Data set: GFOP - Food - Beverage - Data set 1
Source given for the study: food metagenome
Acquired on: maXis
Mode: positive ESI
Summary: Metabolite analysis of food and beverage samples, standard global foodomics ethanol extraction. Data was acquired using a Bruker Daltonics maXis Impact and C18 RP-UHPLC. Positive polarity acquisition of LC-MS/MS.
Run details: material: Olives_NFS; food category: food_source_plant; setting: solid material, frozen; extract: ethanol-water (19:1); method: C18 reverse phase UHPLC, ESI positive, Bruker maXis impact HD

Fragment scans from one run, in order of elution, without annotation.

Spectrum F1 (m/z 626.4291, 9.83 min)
m/z | height
:--- | :---
626.4289 | 10.06
624.0342 | 26.22
623.0317 | 100.00
622.0314 | 4.14
541.0087 | 8.82

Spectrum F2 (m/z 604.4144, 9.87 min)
m/z | height
:--- | :---
604.4172 | 100.00
333.1953 | 3.57
294.2111 | 3.20
289.1653 | 3.68
272.1971 | 3.76

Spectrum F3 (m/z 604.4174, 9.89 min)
m/z | height
:--- | :---
604.4155 | 100.00
602.4807 | 5.47
601.4673 | 11.52
377.2127 | 5.76

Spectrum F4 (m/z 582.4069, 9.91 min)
m/z | height
:--- | :---
582.4018 | 100.00
558.0197 | 4.12
377.2291 | 5.86
289.1617 | 6.62
184.8876 | 5.28

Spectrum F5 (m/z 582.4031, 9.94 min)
m/z | height
:--- | :---
582.4042 | 100.00
581.3787 | 6.67

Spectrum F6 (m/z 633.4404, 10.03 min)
m/z | height
:--- | :---
633.4339 | 100.00

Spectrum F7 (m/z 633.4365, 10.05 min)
m/z | height
:--- | :---
633.4372 | 100.00
377.2169 | 5.23

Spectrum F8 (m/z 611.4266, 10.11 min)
m/z | height
:--- | :---
611.4247 | 100.00
377.2195 | 4.76
333.1892 | 4.80

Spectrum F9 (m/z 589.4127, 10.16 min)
m/z | height
:--- | :---
589.4067 | 100.00
587.5538 | 7.60
586.0381 | 5.94
558.0219 | 6.65
190.9062 | 5.16

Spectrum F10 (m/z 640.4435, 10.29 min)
m/z | height
:--- | :---
640.4454 | 100.00
639.9297 | 4.35
639.4332 | 5.93

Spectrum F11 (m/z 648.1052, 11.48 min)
m/z | height
:--- | :---
648.1023 | 100.00
467.3195 | 5.47

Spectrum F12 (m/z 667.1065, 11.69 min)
m/z | height
:--- | :---
667.1049 | 100.00
135.0036 | 11.30

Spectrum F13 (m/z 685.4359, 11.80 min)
m/z | height
:--- | :---
685.4369 | 100.00
683.4363 | 0.64

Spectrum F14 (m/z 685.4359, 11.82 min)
m/z | height
:--- | :---
685.4364 | 100.00

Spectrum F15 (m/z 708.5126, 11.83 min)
m/z | height
:--- | :---
708.5072 | 4.23
665.4592 | 7.28
664.4582 | 47.90
663.4566 | 87.26
609.3963 | 15.17
608.3963 | 42.70
607.3928 | 100.00
552.3309 | 33.91
551.3292 | 75.63
496.2687 | 21.42
495.2662 | 51.32
439.2057 | 12.18

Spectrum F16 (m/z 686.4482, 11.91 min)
m/z | height
:--- | :---
686.4520 | 100.00
671.1141 | 8.04
670.7910 | 8.15
649.4124 | 4.39

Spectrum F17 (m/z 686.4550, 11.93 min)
m/z | height
:--- | :---
686.4506 | 100.00
671.4505 | 8.46
670.7928 | 6.51
475.2929 | 5.86

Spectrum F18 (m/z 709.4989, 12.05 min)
m/z | height
:--- | :---
706.8001 | 4.72
706.4680 | 9.00
706.1339 | 8.66
705.7981 | 11.07
687.1339 | 5.36
643.5178 | 5.27
642.5165 | 55.96
641.5083 | 100.00
